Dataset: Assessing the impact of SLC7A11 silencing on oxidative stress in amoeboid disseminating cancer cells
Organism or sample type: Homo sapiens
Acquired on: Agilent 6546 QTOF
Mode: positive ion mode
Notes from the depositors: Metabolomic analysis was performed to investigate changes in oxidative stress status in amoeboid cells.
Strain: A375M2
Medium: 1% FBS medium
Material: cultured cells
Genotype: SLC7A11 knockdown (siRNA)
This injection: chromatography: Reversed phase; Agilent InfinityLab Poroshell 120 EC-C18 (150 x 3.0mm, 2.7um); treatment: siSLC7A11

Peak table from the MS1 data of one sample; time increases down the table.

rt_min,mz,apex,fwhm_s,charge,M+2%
10.70,776.571,6.2e3,4,-,-
10.70,396.884,5.7e3,13,-,-
10.72,996.507,9.2e3,12,-,-
10.72,822.307,7.6e3,11,-,-
10.72,897.056,7.0e3,11,-,-
10.72,873.826,6.9e3,10,-,-
10.72,896.759,6.2e3,9,-,-
10.72,897.153,6.0e3,9,-,-
10.74,815.505,9.3e3,8,-,-
10.74,815.415,8.7e3,8,-,-
10.74,326.130,7.6e3,7,-,-
10.74,249.155,7.6e3,22,-,-
10.74,118.946,7.0e3,17,-,-
10.74,822.194,6.2e3,10,-,-
10.74,815.599,6.1e3,8,-,-
10.74,873.709,6.0e3,11,-,-
10.74,815.688,5.7e3,8,-,-
10.74,1074.931,5.5e3,7,-,-
10.75,291.093,2.0e4,6,-,-
10.75,896.950,9.9e3,7,-,-
10.75,873.576,7.1e3,11,-,-
10.75,144.065,6.3e3,5,-,-
10.75,873.762,6.1e3,9,-,-
10.75,776.684,6.0e3,7,-,-
10.75,896.852,5.6e3,10,-,-
10.77,251.100,1.7e4,6,-,-
10.77,230.046,1.4e4,13,-,-
10.77,301.111,1.3e4,5,-,-
10.77,127.085,1.2e4,5,-,-
10.77,113.070,1.0e4,4,-,-
10.77,471.057,8.2e3,4,-,-
10.77,374.914,6.2e3,20,-,-
10.77,334.114,6.1e3,4,-,-
10.77,996.612,5.6e3,7,-,-
10.77,112.111,5.4e3,5,-,-
10.79,395.104,1.1e4,12,-,-
10.79,428.228,7.5e3,5,-,-
10.79,931.812,7.3e3,9,-,-
10.79,252.863,6.2e3,21,-,-
10.79,896.960,5.5e3,10,-,-
10.80,382.101,2.2e4,5,-,-
10.80,265.103,8.6e3,10,-,-
10.80,374.117,7.0e3,11,-,-
10.84,909.458,5.6e3,7,-,-
10.84,418.877,5.6e3,15,-,-
10.87,260.183,1.6e4,4,-,-
10.90,876.339,1.9e4,11,1,-
10.90,800.229,1.1e4,7,-,-
10.90,1022.500,1.1e4,9,-,-
10.90,978.847,1.0e4,6,-,-
10.90,921.907,9.8e3,5,-,-
10.92,968.530,2.6e4,10,1,-
10.92,968.477,2.5e4,10,1,-
10.92,968.320,2.0e4,10,-,-
10.92,968.374,1.9e4,9,-,-
10.92,920.004,1.8e4,12,-,-
10.92,1082.310,1.8e4,9,-,-
10.92,876.244,1.7e4,13,1,-
10.92,876.293,1.6e4,7,-,-
10.92,1021.947,1.6e4,8,3,-
10.92,1082.356,1.6e4,11,-,-
10.92,920.206,1.6e4,11,1,-
10.92,1082.181,1.6e4,8,-,-
10.92,921.353,1.5e4,7,-,-
10.92,969.578,1.5e4,10,-,-
10.92,1023.505,1.5e4,10,-,-
10.92,877.386,1.4e4,5,-,-
10.92,836.506,1.4e4,10,-,-
10.92,1082.120,1.4e4,8,-,-
10.92,876.150,1.4e4,7,3,-
10.92,1083.593,1.3e4,11,-,-
10.92,968.208,1.3e4,9,-,-
10.92,970.790,1.3e4,10,-,-
10.92,836.415,1.3e4,6,-,-
10.92,1023.333,1.1e4,11,3,-
10.92,1022.446,1.1e4,8,-,-
10.92,1149.751,1.1e4,6,-,-
10.92,992.523,1.1e4,7,-,-
10.92,836.689,1.1e4,4,1,-
10.92,969.848,1.0e4,4,-,-
10.92,1033.161,9.4e3,6,-,-
10.92,877.283,9.3e3,4,-,-
10.92,923.407,9.1e3,6,-,-
10.92,836.739,9.1e3,6,-,-
10.92,929.001,9.1e3,6,-,-
10.92,878.531,9.0e3,20,-,-
10.92,969.895,8.6e3,7,-,-
10.92,1226.268,8.5e3,6,-,-
10.92,929.800,8.3e3,8,-,-
10.94,968.425,2.4e4,7,1,-
10.94,920.053,2.1e4,10,1,53
10.94,920.104,2.1e4,8,1,-
10.94,968.582,2.1e4,11,1,-
10.94,1022.227,2.0e4,11,-,-
10.94,1022.294,2.0e4,8,-,-
10.94,968.689,1.8e4,10,-,-
10.94,1022.170,1.8e4,13,-,-
10.94,1022.002,1.8e4,8,3,-
10.94,968.634,1.8e4,11,1,-
10.94,1082.236,1.7e4,9,-,-
10.94,919.903,1.6e4,10,-,-
10.94,1023.448,1.6e4,10,-,-
10.94,1022.395,1.6e4,12,1,81
10.94,1082.064,1.6e4,11,-,-
10.94,919.852,1.5e4,8,-,-
10.94,836.461,1.5e4,9,1,-
10.94,1082.297,1.5e4,11,-,-
10.94,836.369,1.4e4,4,-,-
10.94,836.597,1.3e4,8,1,-
10.94,1082.417,1.3e4,11,1,-
10.94,920.125,1.2e4,7,3,-
10.94,1023.278,1.2e4,9,-,-
10.94,1082.537,1.2e4,9,1,-
10.94,968.162,1.2e4,7,-,-
10.94,876.190,1.2e4,9,3,-
10.94,1082.592,1.2e4,6,-,-
10.94,800.142,1.1e4,7,-,-
10.94,968.746,1.1e4,8,-,-
10.94,876.103,1.1e4,8,3,-
10.94,922.346,1.0e4,9,-,-
10.94,877.483,9.9e3,10,-,-
10.94,930.853,9.9e3,8,-,-
10.94,1082.002,9.4e3,10,-,-
10.94,968.795,9.4e3,7,-,-
10.94,968.225,9.1e3,9,3,-
10.94,977.798,9.0e3,7,-,-
10.94,1083.767,9.0e3,5,1,-
10.94,978.894,8.9e3,4,-,-
10.94,1149.875,8.8e3,7,-,-
10.94,978.788,8.6e3,9,-,-
10.94,968.109,8.4e3,9,-,-
10.94,1083.645,8.3e3,9,-,-
10.94,929.055,8.2e3,9,-,-
10.94,928.847,8.1e3,7,-,-
10.94,1034.111,7.9e3,6,-,-
10.94,921.622,7.8e3,8,-,-
10.95,1022.057,2.1e4,9,-,-
10.95,919.956,1.7e4,12,-,-
10.95,209.090,1.6e4,6,-,-
10.95,920.157,1.5e4,15,1,-
10.95,701.487,1.5e4,4,-,-
10.95,921.253,1.4e4,6,2,-
10.95,836.644,1.4e4,7,-,-
10.95,920.256,1.4e4,10,-,-
10.95,922.300,1.3e4,19,-,-
10.95,836.552,1.2e4,9,-,-
10.95,970.841,1.1e4,16,-,-
10.95,877.429,1.1e4,5,-,-
10.95,1023.602,1.0e4,5,-,-
10.95,919.805,1.0e4,5,2,-
10.95,1149.689,9.6e3,10,-,-
10.95,969.796,9.3e3,13,-,-
10.95,877.529,8.8e3,5,-,-
10.95,877.572,8.6e3,7,-,-
10.95,1226.332,8.0e3,6,-,-
10.95,968.855,7.2e3,7,-,-
10.97,968.269,1.5e4,11,-,-
10.97,876.384,1.4e4,14,-,-
10.97,1082.478,1.2e4,9,1,-
10.97,1028.953,1.2e4,14,-,-
10.97,1031.943,1.1e4,7,-,-
10.97,1023.561,1.1e4,7,-,-
10.97,922.263,9.9e3,7,-,-
10.97,800.314,9.9e3,5,-,-
10.97,800.092,9.7e3,8,-,-
10.97,921.309,8.7e3,10,-,-
10.97,928.749,8.4e3,8,-,-
10.97,1031.775,8.3e3,5,-,-
10.97,1150.003,8.1e3,5,-,-
10.99,1021.892,9.6e3,6,-,-
10.99,926.265,9.6e3,6,-,-
10.99,979.901,8.7e3,7,-,-
10.99,977.473,8.6e3,27,-,-
11.00,373.123,1.5e4,4,-,-
11.00,1029.067,1.2e4,16,-,-
11.00,1089.585,1.2e4,15,-,-
11.00,974.898,1.1e4,13,-,-
11.00,926.408,1.1e4,16,1,-
11.00,974.843,1.1e4,9,-,-
11.00,926.554,1.0e4,7,-,-
11.00,1031.879,9.3e3,11,-,-
11.00,928.906,9.0e3,13,-,-
11.00,969.433,8.6e3,10,-,-
11.02,975.165,1.2e4,13,1,-
11.02,928.700,9.9e3,7,-,-
11.02,930.903,9.3e3,17,-,-
11.02,1029.275,9.0e3,9,-,-
11.02,930.755,8.7e3,13,-,-
11.02,1030.670,8.0e3,8,-,-
11.02,977.261,7.9e3,19,-,-
11.02,878.481,7.8e3,13,-,-
11.04,195.111,1.8e4,5,-,-
11.04,974.952,1.3e4,13,-,-
11.04,975.058,1.3e4,15,-,-
11.04,926.357,1.3e4,10,1,-
11.04,1029.003,1.3e4,10,3,-
11.04,882.336,1.2e4,7,-,-
11.04,926.303,1.2e4,9,-,-
11.04,882.293,1.2e4,6,-,-
11.04,926.156,1.1e4,5,-,-
11.04,1089.526,1.1e4,7,-,-
11.04,1029.051,1.1e4,12,-,-
11.04,926.464,1.1e4,8,-,-
11.04,883.292,1.1e4,9,-,-
11.04,1089.478,1.0e4,15,-,-
11.04,1089.718,9.5e3,7,-,-
11.04,927.454,8.9e3,12,-,-
11.04,1089.767,8.4e3,9,-,-
11.05,430.240,2.0e4,4,-,-
11.05,975.000,1.4e4,10,-,-
11.05,926.255,1.4e4,7,-,-
11.05,1029.171,1.3e4,12,-,-
11.05,926.206,1.2e4,8,-,-
11.05,1089.648,1.2e4,6,-,-
11.05,1029.285,1.1e4,17,1,-
11.05,1024.725,1.1e4,29,1,-
11.05,882.242,1.0e4,6,-,-
11.05,1029.234,1.0e4,6,-,-
11.05,970.900,1.0e4,14,-,-
11.05,928.456,9.9e3,13,-,-
11.05,882.436,9.1e3,7,-,-
11.05,1089.544,9.1e3,5,-,-
11.05,1028.885,9.0e3,8,3,-
11.05,1030.379,8.5e3,8,-,-
11.05,883.384,8.4e3,4,-,-
11.05,1039.050,8.1e3,6,-,-
11.05,1024.474,7.2e3,8,-,-
11.07,970.631,1.6e4,11,1,-
11.07,970.533,1.6e4,10,-,-
11.07,922.212,1.3e4,11,-,-
11.07,1024.337,1.3e4,12,3,-
11.07,878.340,1.3e4,9,-,-
11.07,1084.643,1.3e4,12,-,-
11.07,975.110,1.2e4,16,-,-
11.07,1029.107,1.2e4,12,-,-
11.07,970.718,1.2e4,9,-,-
11.07,878.435,1.1e4,10,-,-
11.07,977.318,1.0e4,15,-,-
11.07,1025.892,9.6e3,11,-,-
11.07,882.193,9.5e3,6,-,-
11.07,931.050,9.1e3,11,-,-
11.07,976.211,8.6e3,11,-,-
11.07,1029.509,8.2e3,12,-,-
11.07,1095.050,7.9e3,9,-,-
11.07,838.511,7.5e3,6,-,-
11.09,1084.705,1.5e4,14,-,-
11.09,921.998,1.5e4,20,-,-
11.09,970.689,1.5e4,10,1,-
11.09,1084.770,1.5e4,9,-,-
11.09,970.587,1.3e4,24,-,-
11.09,970.743,1.3e4,10,-,-
11.09,922.151,1.3e4,21,-,-
11.09,1084.590,1.2e4,16,-,-
11.09,970.481,1.2e4,15,-,-
11.09,922.198,1.2e4,20,1,-
11.09,922.254,1.2e4,20,-,-
11.09,878.384,1.2e4,6,-,-
11.09,970.796,1.1e4,21,1,-
11.09,879.573,1.1e4,7,-,-
11.09,922.009,1.1e4,17,-,-
11.09,1024.279,1.1e4,15,3,-
11.09,977.528,1.0e4,17,-,-
11.09,1084.936,1.0e4,7,1,-
11.09,1031.509,9.8e3,23,-,-
11.09,879.653,9.1e3,5,-,-
11.09,1024.833,9.1e3,7,-,-
11.09,977.211,8.7e3,20,-,-
11.09,971.988,8.7e3,7,2,-
11.09,1025.610,8.6e3,15,3,-
11.09,838.414,8.2e3,7,-,-
11.10,970.574,1.4e4,17,-,-
11.10,1024.560,1.4e4,22,-,-
11.10,879.717,1.4e4,6,-,-
11.10,1024.518,1.4e4,9,-,-
11.10,1084.828,1.4e4,11,-,-
11.10,942.550,1.3e4,10,-,-
11.10,942.483,1.3e4,8,-,-
11.10,1031.729,1.2e4,22,-,-
11.10,942.344,1.1e4,6,-,-
11.10,1014.668,1.1e4,8,-,-
11.10,1025.831,1.1e4,9,-,-
11.10,942.695,1.0e4,5,-,-
11.10,1024.778,9.6e3,11,1,-
11.10,1152.506,9.6e3,11,-,-
11.10,1029.392,8.9e3,13,-,-
11.10,943.837,8.6e3,6,-,-
11.10,922.454,8.5e3,11,-,-
11.10,1016.520,8.1e3,6,-,-
11.10,943.980,8.1e3,4,-,-
11.10,1034.279,7.8e3,14,-,-
11.12,1024.451,1.6e4,9,-,-
11.12,971.738,1.3e4,8,1,-
11.12,922.104,1.2e4,20,-,-
11.12,1024.503,1.2e4,20,-,-
11.12,1025.666,1.2e4,12,-,-
11.12,971.844,1.1e4,10,-,-
11.12,1024.736,1.0e4,15,-,-
11.12,1101.230,1.0e4,6,-,-
11.12,1152.565,8.8e3,8,-,-
11.12,972.105,8.7e3,9,-,-
11.12,1024.883,8.7e3,5,-,-
11.12,1152.625,8.0e3,6,-,-
11.12,1015.214,7.8e3,7,-,-
11.12,979.887,7.7e3,13,-,-
11.12,1035.606,7.6e3,7,-,-
11.12,1032.890,7.4e3,7,-,-
11.14,942.410,1.3e4,8,-,-
11.14,1031.663,1.1e4,14,-,-
11.14,978.685,1.1e4,24,-,-
11.14,1014.825,1.1e4,12,-,-
11.14,1034.335,1.0e4,18,-,-
11.14,1031.556,9.7e3,18,-,-
11.14,1014.744,9.5e3,8,-,-
11.14,1099.643,8.8e3,13,-,-
11.14,1031.676,8.6e3,8,-,-
11.14,1102.473,8.4e3,6,-,-
11.14,921.906,7.8e3,7,-,-
11.14,246.932,7.7e3,30,-,-
11.14,1034.220,7.6e3,19,-,-
11.14,975.013,6.9e3,9,-,-
11.15,1031.786,9.3e3,9,-,-
11.15,1032.829,8.5e3,11,-,-
11.15,1031.948,7.2e3,8,1,-
11.17,1092.121,7.6e3,7,-,-
11.17,1092.229,7.4e3,10,-,-
11.17,928.562,7.0e3,12,-,-
11.17,1034.061,6.4e3,12,-,-
11.19,928.703,8.5e3,9,-,-
11.19,1034.167,7.6e3,11,-,-
11.19,610.799,7.3e3,7,-,-
11.19,1031.405,6.9e3,13,2,-
11.19,1092.248,6.8e3,12,-,-
11.19,1099.888,6.7e3,7,-,-
11.20,1031.447,9.0e3,12,-,-
11.20,977.370,8.6e3,15,-,-
11.20,977.273,8.6e3,11,-,-
11.20,977.168,7.8e3,11,-,-
11.20,1096.299,6.8e3,9,-,-
11.20,1031.284,5.8e3,9,-,-
11.22,288.178,1.5e4,4,-,-
11.22,928.657,7.2e3,11,-,-
11.22,884.343,5.9e3,4,-,-
11.24,218.938,8.7e3,28,-,-
11.24,977.381,7.7e3,12,-,-
11.24,1031.388,7.4e3,16,-,-
11.24,928.504,7.4e3,8,-,-
11.24,632.779,6.5e3,6,-,-
11.25,977.328,1.1e4,11,-,-
11.25,1038.453,8.4e3,7,-,-
11.25,120.080,7.2e3,5,-,-
11.27,297.084,1.3e4,5,-,-
11.27,275.104,1.1e4,4,-,-
11.27,1032.662,7.7e3,11,-,-
11.29,1029.005,8.1e3,10,-,-
11.29,1032.780,7.9e3,9,-,-
11.29,1031.459,7.1e3,8,-,-
11.29,984.317,6.0e3,12,-,-
11.29,970.851,5.7e3,13,-,-
11.30,1025.907,6.3e3,9,-,-
11.32,353.113,1.3e4,8,-,-
11.32,386.129,1.1e4,4,-,-
11.32,977.366,6.3e3,9,-,-
11.32,1099.321,5.6e3,14,-,-
11.32,1034.382,5.6e3,7,-,-
11.34,1026.223,7.5e3,10,-,-
11.34,979.632,7.4e3,9,-,-
11.34,1062.604,7.1e3,5,-,-
11.34,1062.688,6.3e3,7,-,-
11.34,1060.774,6.1e3,6,2,-
11.34,980.953,5.8e3,11,-,-
11.34,984.170,5.6e3,21,-,-
11.34,1061.196,5.4e3,5,-,-
11.35,360.198,2.2e4,4,-,-
11.35,979.481,9.0e3,17,-,-
11.35,1159.483,8.4e3,5,-,-
11.35,1159.119,8.0e3,5,-,-
11.35,984.480,7.8e3,8,-,-
11.35,979.568,7.7e3,9,-,-
11.35,126.935,7.3e3,16,-,-
11.35,1061.024,7.1e3,7,-,-
11.35,1029.229,7.0e3,8,-,-
11.35,1157.481,6.4e3,7,-,-
11.35,1006.058,6.3e3,5,-,-
11.35,1159.394,6.0e3,6,-,-
11.35,1061.119,5.8e3,4,-,-
11.35,1064.518,5.8e3,9,-,-
11.37,352.123,1.6e4,4,-,-
11.37,1062.777,1.0e4,7,-,-
11.37,118.064,8.7e3,4,-,-
11.37,1064.687,7.2e3,5,-,-
11.37,1157.383,7.0e3,8,-,-
11.37,941.841,6.3e3,7,-,-
11.37,1022.075,6.3e3,4,-,-
11.37,1060.949,6.0e3,8,3,-
11.37,1157.214,5.7e3,8,-,-
11.39,132.080,1.4e4,5,-,-
11.39,146.058,1.3e4,5,-,-
11.39,144.079,9.5e3,4,-,-
11.39,158.082,7.9e3,4,-,-
11.39,130.064,6.8e3,5,-,-
